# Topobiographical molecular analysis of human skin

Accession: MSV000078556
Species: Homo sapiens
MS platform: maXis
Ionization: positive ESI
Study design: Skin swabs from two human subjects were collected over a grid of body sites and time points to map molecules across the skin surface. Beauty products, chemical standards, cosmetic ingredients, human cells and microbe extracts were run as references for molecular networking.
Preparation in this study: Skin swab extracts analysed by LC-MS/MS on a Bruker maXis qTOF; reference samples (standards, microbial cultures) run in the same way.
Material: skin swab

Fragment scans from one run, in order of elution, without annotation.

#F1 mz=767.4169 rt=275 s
m/z: 367.2810 366.2794 365.2757 365.1360 343.2949 307.2701 241.2315 240.2301 126.0524
RelativeIntensity: 38 268 999 78 63 66 41 170 42

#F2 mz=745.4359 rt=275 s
m/z: 365.2761 345.3056 344.2983 343.2940 317.8665 242.2360 241.2341 240.2309 188.0995 183.1776 123.1179 109.1000
RelativeIntensity: 77 41 150 720 35 43 181 999 30 62 46 37

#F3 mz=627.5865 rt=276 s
m/z: 617.8768 575.3624 534.4369 509.2773 414.2069 365.2832 362.7771 359.1714 344.2903 343.2936 285.2852 259.1145 242.2313 241.2327 240.2309 225.1514 199.1522 190.1199 184.1827 183.1733 177.1071 169.0827 164.1020 162.1366 126.0538 125.0580 111.9433 109.1049
RelativeIntensity: 55 46 55 48 50 41 57 50 208 999 37 43 53 128 981 43 53 62 55 121 55 46 48 48 53 105 48 62

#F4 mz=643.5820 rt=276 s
m/z: 362.2619 344.2957 343.2935 302.2825 301.2855 241.2337 240.2308 183.1734 133.0880
RelativeIntensity: 31 211 544 32 162 150 999 48 35

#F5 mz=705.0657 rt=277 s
m/z: 703.4131 703.2844 702.3698 533.4027 522.8258 485.3193 381.2460 366.2791 365.2760 362.2654 343.2977 308.2771 307.2680 300.3074 262.2130 240.2316 221.1329 140.0775 126.0519
RelativeIntensity: 32 34 33 32 33 31 39 230 999 34 35 41 185 31 113 134 59 31 50

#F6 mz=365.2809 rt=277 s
m/z: 365.2756 359.7137 350.2049 349.2628 349.2085 334.1587 331.0441 327.2424 324.0314 321.2844 318.2632 308.2720 307.2708 305.0807 303.1183 271.1332 268.1851 264.2373 263.2182 262.2105 240.2311 234.1744 209.1515 175.1412 149.1302 126.0519 124.9934 109.0985
RelativeIntensity: 999 24 31 24 64 39 29 24 24 28 24 71 122 28 27 24 24 26 43 248 60 26 26 27 27 96 24 26

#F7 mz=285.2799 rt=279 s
m/z: 283.1482 268.1950 265.1626 251.1658 251.1091 245.0755 242.2321 242.0606 241.2370 240.2299 229.2206 226.2144 188.1231 183.0618 175.1439 173.1526 171.1102 167.1389 154.0848 143.1009 125.1290 125.0927 117.0894 111.0761 107.0833 106.0850 103.0727 101.0561
RelativeIntensity: 58 35 34 34 35 51 35 35 131 999 55 35 34 34 34 46 41 50 34 37 34 46 46 41 34 67 46 34

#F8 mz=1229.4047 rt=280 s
m/z: 829.2589 828.2561 827.2518 427.1251 426.1254 425.1183 411.0997 410.0945 396.0768 395.0735
RelativeIntensity: 121 175 526 46 274 999 77 191 71 227

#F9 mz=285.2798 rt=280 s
m/z: 283.1383 267.2483 265.9012 265.1414 261.0894 245.1339 245.0840 242.0642 241.2320 240.2296 229.2138 224.0368 215.1953 211.1691 201.1883 196.1762 191.1657 173.1529 163.1516 153.1288 153.0169 149.1278 131.1078 125.0934 114.0990 113.0925 107.0853 106.0857
RelativeIntensity: 85 85 98 89 98 103 94 259 308 999 76 116 89 89 76 94 116 76 187 85 62 107 94 98 89 116 103 103

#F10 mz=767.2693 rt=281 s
m/z: 759.9268 727.4412 611.1537 528.5420 494.2865 485.3017 455.2291 433.1816 426.6848 426.1242 425.1175 396.0775 395.0724 367.1052 366.1016 365.1377 365.0977 335.0557 289.3024 245.1712 191.0694 177.1122 161.1330 158.9975 133.0844 115.0546 105.0338 97.0259
RelativeIntensity: 56 63 54 56 58 54 54 51 58 245 999 93 266 72 152 301 973 226 58 54 54 56 63 54 56 51 51 54

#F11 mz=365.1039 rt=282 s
m/z: 365.0989 363.2493 363.2104 363.1823 351.0772 350.0755 335.0524 332.8157 331.2012 319.0585 309.1469 305.2164 265.0980 257.1499 250.0674 231.1330 223.0945 167.0233 165.0787 164.0764 163.0746 159.1154 150.0276 149.1012 143.1009 139.0512 129.0558 116.0698
RelativeIntensity: 999 74 50 44 75 121 34 32 36 32 34 32 36 39 32 34 34 32 38 39 38 36 39 44 32 43 36 32

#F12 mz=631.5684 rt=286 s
m/z: 629.2855 604.1654 600.2963 505.6807 418.7673 415.9282 365.1331 337.1071 321.2147 318.2834 317.2880 316.2820 298.2719 298.1753 281.2681 280.2610 250.1618 217.0544 200.1280 196.2042 177.1150 177.0621 175.1328 173.0611 149.0575 137.0563 133.0844 125.0802
RelativeIntensity: 101 94 86 101 86 94 121 94 86 156 168 999 230 90 109 425 98 86 101 98 82 98 86 94 82 94 140 94

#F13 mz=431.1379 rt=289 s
m/z: 431.1317 403.1030 401.0831 400.1189 387.0691 373.0522 360.0903 357.0577 353.0222 346.0577 345.0583 341.0675 340.0575 331.0774 330.0696 317.0663 314.0382 312.0562 299.0603 287.0547 285.0690 284.0693 283.0569 281.0413 261.0719 259.0565 211.0228 165.0533
RelativeIntensity: 999 179 144 87 99 112 126 105 82 126 218 124 147 82 85 293 89 80 128 87 82 78 96 82 85 96 89 94

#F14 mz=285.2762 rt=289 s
m/z: 283.1423 275.0762 268.0454 267.0601 266.0444 261.2406 259.0273 256.0576 254.2506 247.2391 246.0126 240.2310 235.0883 223.0887 202.1864 201.1841 187.1762 177.1494 166.0048 153.1239 150.1275 146.9581 139.1075 137.1331 132.9996 103.0758 97.0985 91.0519
RelativeIntensity: 464 357 464 375 553 357 410 874 410 410 375 999 357 410 357 500 446 392 428 482 410 446 357 428 464 392 357 428

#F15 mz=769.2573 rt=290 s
m/z: 622.4711 605.3778 586.2626 487.3539 473.1315 456.1370 455.1295 433.1529 426.0880 425.0802 369.8830 365.0618 341.2065 339.2247 338.1059 337.1667 337.1031 336.2212 335.2180 334.2318 331.1892 330.8455 311.9709 286.1594 237.2331 225.1304 207.1210 123.0759
RelativeIntensity: 98 117 90 98 113 363 999 90 113 125 90 94 117 156 277 121 823 273 972 82 82 94 94 94 98 86 86 86

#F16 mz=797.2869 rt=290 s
m/z: 795.3887 704.7407 668.1765 652.0252 598.3251 551.2697 536.2859 456.1264 455.1298 441.1297 433.1514 425.0824 403.1046 375.1053 367.1404 366.2670 366.1346 365.1966 365.1360 354.0652 275.1619 221.1862 219.1037 203.0212 151.0912 142.0730 123.0848 120.8365
RelativeIntensity: 81 98 84 81 81 74 81 225 278 81 109 264 77 88 176 74 450 109 999 95 81 77 81 81 77 91 70 74

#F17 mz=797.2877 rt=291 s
m/z: 755.2965 735.9269 623.0408 613.3620 521.1310 519.3036 503.3220 455.1287 432.1432 425.0853 397.0954 368.2096 367.2001 367.1361 366.1375 365.2239 365.1337 359.0690 327.0948 314.3136 309.1745 300.1005 276.1650 224.1378 154.1069 140.0492 135.0802 129.0691
RelativeIntensity: 89 89 110 102 85 106 89 443 106 333 93 110 207 130 321 162 999 85 85 97 93 89 110 89 102 89 106 89

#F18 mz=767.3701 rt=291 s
m/z: 655.3486 456.1257 455.1269 431.1106 426.0842 425.0837 419.2428 383.0555 375.1664 373.1474 338.1009 337.2357 337.0995 336.2209 335.2182 334.2072 333.1994 216.1323 202.0872 200.0995 184.1310 183.1100 160.0243 137.0188 133.0980 132.0998 125.0577 77.0422
RelativeIntensity: 114 153 732 87 205 295 83 102 145 83 220 90 999 346 983 87 142 87 90 83 114 94 79 87 94 79 87 130

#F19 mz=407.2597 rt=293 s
m/z: 405.2037 389.2361 388.3546 379.2793 373.1863 357.3047 341.2321 339.2335 323.1555 284.1718 282.2780 258.1967 243.1334 237.0555 236.1747 217.1100 200.0379 183.1156 163.0720 161.1280 160.1226 155.1083 151.1059 149.1303 139.0723 122.0480 121.0384 97.0651
RelativeIntensity: 280 999 293 280 266 320 253 266 280 373 280 293 280 333 266 266 253 253 360 253 293 426 280 253 280 306 533 306

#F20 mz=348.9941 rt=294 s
m/z: 347.2148 333.2184 331.0013 305.1832 293.2180 274.9784 273.9923 272.9805 254.9925 253.9979 252.9922 231.1209 227.1967 214.0275 196.9763 194.2014 184.0638 178.9959 177.9898 176.9872 174.9912 172.9905 157.0830 136.9352 130.0514 120.0422 105.0684 98.9848
RelativeIntensity: 262 188 426 197 164 712 238 975 393 164 524 172 540 164 172 213 172 164 180 385 344 164 188 172 172 180 197 999

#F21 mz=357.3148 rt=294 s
m/z: 355.2494 355.2108 343.1918 341.1894 336.7954 324.2142 313.2680 305.2137 297.2181 294.2095 270.1195 265.2177 255.2977 255.2495 254.2459 236.1319 227.1185 226.2122 225.0886 217.0660 186.0354 180.0881 177.1652 163.0729 116.0912 105.0323
RelativeIntensity: 59 94 100 46 54 51 65 46 51 54 62 51 62 302 999 65 54 46 57 51 51 51 59 312 59 105

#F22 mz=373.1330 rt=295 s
m/z: 371.2206 359.1204 358.1035 355.2238 355.1151 343.0799 337.2212 331.2182 324.0582 311.1393 300.0619 299.0515 285.0321 283.0586 281.2249 272.0694 269.0848 242.0622 228.0444 227.0587 220.1055 211.0202 197.0545 183.0307 151.1187 145.0659 131.0753 127.0368
RelativeIntensity: 228 333 999 362 628 457 305 228 390 257 476 514 286 362 390 323 380 314 276 390 257 704 228 419 228 228 238 371

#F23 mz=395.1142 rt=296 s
m/z: 395.1092 393.2218 391.3657 381.0949 380.0883 378.3044 377.2834 376.0764 366.0826 365.0677 357.2448 341.2507 315.2277 298.0106 296.2320 293.1807 271.2416 263.0852 256.0990 251.0557 204.1077 202.0367 193.0589 165.1274 161.1029 142.9774 137.0447 109.0655
RelativeIntensity: 999 36 29 29 137 36 30 31 49 129 34 29 29 34 37 36 27 31 27 29 31 54 29 29 41 27 27 37

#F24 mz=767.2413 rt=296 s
m/z: 413.1202 397.1154 396.1111 395.1077 366.0623 365.0624
RelativeIntensity: 37 35 218 999 40 268

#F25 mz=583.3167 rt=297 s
m/z: 583.3104 559.9913 545.3482 502.1773 430.1707 403.2261 402.1689 395.1054 339.1971 331.1531 311.1218 305.1749 264.1731 263.1626 261.1153 243.1243 239.1202 234.0257 228.1326 227.0976 227.0617 224.7995 203.0723 199.1308 177.1045 167.1056 119.9966 93.0683
RelativeIntensity: 999 81 73 73 77 100 81 116 77 77 93 81 93 135 112 73 89 73 77 112 73 96 93 73 77 89 93 73

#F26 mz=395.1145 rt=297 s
m/z: 393.2214 381.0868 380.2248 380.0841 377.2764 376.2075 365.0626 348.1532 347.1634 341.2506 329.1723 311.0902 293.2098 277.1741 264.1010 255.2121 240.1696 238.1619 221.1213 201.0516 195.1113 188.0094 185.1228 179.9868 149.1357 145.1033 125.0913 93.0721
RelativeIntensity: 208 266 187 999 187 180 424 180 165 194 216 151 151 180 151 158 158 158 187 144 180 158 144 144 180 144 151 172

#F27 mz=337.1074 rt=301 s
m/z: 335.2178 335.1817 282.2782 271.1892 259.8511 252.1342 250.2247 239.1540 205.1173 188.1103 170.0898 153.0871 139.0958 125.0001 105.0318
RelativeIntensity: 405 999 270 257 283 283 270 297 310 310 257 378 310 297 486

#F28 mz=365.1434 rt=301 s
m/z: 363.2122 363.1799 363.1228 349.2720 349.2038 348.2499 347.2079 262.2506 243.1034 235.1676 231.1815 224.1173 210.1158 209.1546 204.1531 183.0969 178.0450 164.0663 163.9772 157.1005 147.0521 143.0035 121.0377
RelativeIntensity: 596 298 316 298 333 999 333 386 386 421 386 333 333 351 351 368 386 386 333 351 631 438 403

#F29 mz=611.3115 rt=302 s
m/z: 609.3149 595.9928 573.3241 555.2960 453.2588 401.2122 383.2018 368.2176 365.1415 360.2307 299.2129 298.1649 295.1412 275.1585 267.1464 263.1334 233.0696 227.1514 207.1180 205.0460 199.0661 189.1150 168.1041 151.1107 149.1352 143.1057 109.0678 108.0917
RelativeIntensity: 999 467 510 510 702 659 553 595 723 553 510 532 574 489 510 532 744 510 574 574 489 467 510 532 510 914 467 467

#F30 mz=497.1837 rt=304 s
m/z: 497.1773 495.2908 479.2967 477.2814 476.2978 463.3586 445.3176 415.2395 405.7214 323.1594 301.1146 289.1202 275.1654 265.1415 261.0255 234.1049 233.0729 212.0660 211.1059 199.0944 181.0875 171.1442 143.0987 139.1170 119.0886 103.0526
RelativeIntensity: 999 122 50 111 68 61 79 68 97 75 86 68 68 82 82 79 57 75 72 72 72 90 68 68 50 72

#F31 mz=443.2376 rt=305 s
m/z: 443.2322 441.3004 441.2449 416.2011 415.1996 401.1751 400.1758 399.1693 387.1616 386.1614 385.1544 372.1453 371.1386 358.1273 357.1230 344.1270 342.1674 341.1622 327.1487 326.1426 313.1290 312.1261 298.1098 273.1673 183.0271 171.1349 157.1320 105.0706
RelativeIntensity: 999 25 38 53 202 20 31 25 70 165 34 28 43 30 30 28 45 145 56 33 44 54 23 27 20 20 19 20

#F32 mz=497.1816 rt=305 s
m/z: 497.1762 495.2963 489.7538 479.2816 463.3014 459.2122 446.6594 396.3414 365.2256 363.2487 353.1310 311.2413 309.2312 308.2566 299.1479 261.1110 253.1471 237.0741 209.0944 189.1536 189.0470 177.1125 151.0718 131.0757 129.0717 126.1052 109.1029 105.0319
RelativeIntensity: 999 98 87 84 77 80 77 80 91 77 87 73 95 73 84 87 87 73 80 73 80 95 80 77 87 80 106 73

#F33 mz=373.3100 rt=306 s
m/z: 373.3047 347.1563 340.1720 327.3029 313.2153 297.8633 277.1234 257.1853 257.1470 256.2485 255.2498 254.2466 251.1252 175.1495 173.0927 165.0202 163.1052 147.1198 137.1296
RelativeIntensity: 586 37 31 76 32 34 34 32 31 52 184 999 31 31 31 51 37 38 31

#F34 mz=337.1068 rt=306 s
m/z: 337.1028 335.2176 335.1760 331.2292 315.1678 300.8783 293.1243 292.1400 277.2205 265.1273 263.0820 255.2261 252.1374 250.0173 239.0956 209.0454 189.1234 167.1005 153.1216 141.0488 140.0424 135.1151 107.0813
RelativeIntensity: 999 172 19 28 28 27 33 28 31 33 30 31 31 33 36 28 30 30 28 42 28 31 36

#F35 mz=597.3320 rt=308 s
m/z: 595.3406 594.3205 542.3201 499.2899 467.7131 442.2580 429.2379 401.1846 387.2337 372.2346 343.1484 340.1754 268.2505 265.1693 230.0945 213.0108 199.0943 193.0727 174.1299 163.1102 161.0927 158.0014 143.1105 142.1133 125.0980 124.0794 109.0966 99.0813
RelativeIntensity: 999 372 355 372 440 389 457 389 372 372 372 372 372 372 339 355 372 457 355 474 389 339 423 339 609 389 474 457

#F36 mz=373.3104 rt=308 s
m/z: 356.2834 353.2221 353.1643 352.1823 313.2155 296.1259 295.1960 288.1236 268.0552 256.2533 255.2504 254.2466 254.0509 245.1278 189.1069 185.0092 176.1110 163.0797 121.0355
RelativeIntensity: 52 35 52 74 96 52 57 52 57 55 319 999 52 52 57 52 57 52 52

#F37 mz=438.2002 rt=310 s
m/z: 438.1948 436.2817 436.0582 435.2791 435.2220 432.1148 417.2712 376.4271 370.2347 370.1468 368.1451 338.3034 315.9233 280.1476 263.1656 233.1504 163.0720 123.0362 121.0363 119.0857 117.0701
RelativeIntensity: 999 100 57 214 41 65 41 60 54 54 62 35 57 62 54 60 60 60 46 103 57

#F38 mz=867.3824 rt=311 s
m/z: 669.0811 631.8962 609.3365 517.8961 507.3449 505.2870 483.9013 457.3058 455.2695 455.1650 454.1674 453.1668 452.2412 451.3103 451.2608 437.1917 419.2839 393.3128 372.3260 371.3177 344.2097 293.1567 269.2607 268.2581 240.1109 207.0493 119.0867 95.0445
RelativeIntensity: 40 40 34 42 32 32 32 61 46 144 250 999 38 72 86 130 40 56 42 58 34 34 50 86 30 34 50 32

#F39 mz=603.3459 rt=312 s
m/z: 587.3436 586.3296 585.3246 569.3160 568.3198 567.3137 549.3060 503.2422 454.6566 433.2291 417.2368 416.2371 415.2275 398.2233 397.2197 371.6783 353.2252 317.2285 261.1087 245.1343 228.1273 227.1273 171.1030 153.0896 135.0815 125.0959 107.0853 96.0687
RelativeIntensity: 97 145 407 64 101 371 64 50 50 52 120 283 999 260 516 50 66 54 56 107 80 919 54 68 87 223 85 54

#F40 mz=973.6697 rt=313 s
m/z: 971.5084 823.8859 805.0768 721.3899 647.3055 603.0959 563.3450 562.3368 561.3167 505.3635 491.2903 490.7748 474.9689 399.2159 399.1643 373.3373 372.3304 371.3246 322.1772 269.2612 268.2619 264.0891 254.2463 249.1064 193.1252 187.0212 119.1031 99.0477
RelativeIntensity: 72 57 50 53 48 53 89 72 79 50 48 50 50 48 53 48 168 843 48 185 999 48 79 50 48 60 50 48

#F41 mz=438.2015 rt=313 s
m/z: 438.1978 435.2795 419.2824 415.2069 405.2512 399.1841 377.2186 371.2035 357.8012 352.2122 345.1364 341.2360 338.3059 309.1436 272.0576 267.1711 267.1024 253.1898 245.0501 156.0309 119.0880 111.1181 105.0676 91.0558 84.9559
RelativeIntensity: 999 500 163 211 163 202 183 183 192 202 211 202 125 192 231 211 183 240 183 192 221 259 202 202 211

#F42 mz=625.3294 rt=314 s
m/z: 625.3221 623.4186 623.3738 623.3339 623.2874 611.3021 601.8469 544.0817 422.1840 417.2271 415.2274 397.3376 385.2308 385.1684 332.2106 326.7110 319.1831 295.6815 289.1844 277.2405 276.1557 261.0513 229.1288 209.1433 177.1072 176.1059 135.0805 133.0884
RelativeIntensity: 999 89 105 156 105 89 97 89 93 122 89 93 126 101 101 131 101 97 122 93 114 89 89 89 89 97 84 164

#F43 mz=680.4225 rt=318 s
m/z: 677.4589 674.9162 670.9442 607.3997 559.3607 524.3682 504.2910 440.2740 439.1933 438.1933 437.1915 367.1329 366.6856 365.1414 358.7155 350.2224 338.0116 337.1018 329.1192 275.1505 211.1028 199.1645 188.0775 182.1215 164.0586 152.1095 137.0912 107.0854
RelativeIntensity: 76 59 64 59 64 64 64 53 70 403 999 56 59 148 67 64 53 73 56 56 64 62 92 62 53 53 59 64

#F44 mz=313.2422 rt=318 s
m/z: 300.6832 296.2316 295.2245 295.1788 294.2778 294.2173 293.2134 282.1812 278.2108 277.2104 269.2677 268.2632 265.2080 231.1693 215.1837 200.0182 173.1160 163.0847 157.0481 155.1083 154.0775 149.0582 121.1023 107.0854 105.0684 105.0344 91.0557
RelativeIntensity: 352 253 478 436 366 267 492 309 239 549 267 675 267 267 394 267 323 352 281 267 309 999 281 633 267 239 281

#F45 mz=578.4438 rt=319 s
m/z: 576.3342 575.3452 575.3124 546.2587 542.3564 541.3593 540.3632 449.2175 400.3027 338.1073 337.2319 337.1029 336.2202 336.1192 335.2170 334.2047 333.1984 332.1824 331.1772 267.2076 266.2088 241.1536 227.1875 213.1588 211.0596 174.1011 165.0865 145.0651
RelativeIntensity: 45 43 59 48 50 64 80 42 40 140 126 502 192 57 999 54 61 48 54 50 69 40 45 40 40 43 81 45

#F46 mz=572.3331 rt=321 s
m/z: 557.3268 556.3185 555.3175 552.3378 539.3520 538.3044 535.3148 415.2181 385.2220 381.2427 307.1511 304.1944 296.2272 291.1540 290.1442 289.1421 269.8386 245.2274 243.1552 230.1276 228.1303 227.1268 167.1004 151.1156 125.0935 117.0895 105.0664 97.1024
RelativeIntensity: 117 90 227 130 97 94 84 140 230 77 194 217 84 110 134 999 84 124 90 100 90 210 77 94 84 84 77 90

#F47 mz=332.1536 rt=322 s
m/z: 150.0625 149.0587 106.0372 105.0321
RelativeIntensity: 105 999 43 221

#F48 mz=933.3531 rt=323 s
m/z: 933.3444 638.2347 637.2350 622.2262 621.2263 620.2279 619.2256 470.0511 469.0481 452.0470 451.0371 390.0957 389.0894 372.0792 371.0785 337.1018 328.9980 328.0532 327.0538 309.0382 285.0637 267.0530 249.0428 215.0176 197.0110 187.0067 160.9883 149.0592
RelativeIntensity: 68 39 55 33 108 315 999 32 272 42 156 38 81 57 229 49 39 32 61 50 57 110 40 35 36 35 33 62

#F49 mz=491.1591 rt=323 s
m/z: 476.1078 475.1042 389.0911 371.0772 336.0923 335.0974 334.0963 319.0411 179.0002 160.9887 150.0625 149.0588 105.0318
RelativeIntensity: 63 225 69 55 62 117 999 31 36 43 33 162 143

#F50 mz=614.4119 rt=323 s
m/z: 612.3495 603.3989 599.3410 581.3333 429.2485 415.2233 411.2395 403.2837 332.2070 303.0566 302.2919 301.2929 300.2890 283.2804 282.2794 264.2613 252.2693 251.1819 251.1031 227.1208 226.1520 209.1145 199.1667 175.1100 168.1095 139.1076 133.0983 125.0986
RelativeIntensity: 62 62 157 133 122 163 77 110 65 62 62 196 952 282 999 169 193 62 62 101 68 68 62 59 65 62 59 71

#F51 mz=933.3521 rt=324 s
m/z: 933.3387 637.2347 625.2383 621.2249 620.2267 619.2233 470.0518 469.0495 451.0370 389.0878 371.0775 353.0749 347.0065 345.0607 337.1021 327.0523 309.0426 285.0650 268.0545 267.0508 249.0423 224.0253 223.0265 205.0215 197.0079 187.0049 178.9986 149.0572
RelativeIntensity: 142 80 50 101 357 999 53 438 346 124 371 65 59 95 52 80 75 94 67 93 88 50 59 57 97 48 112 151
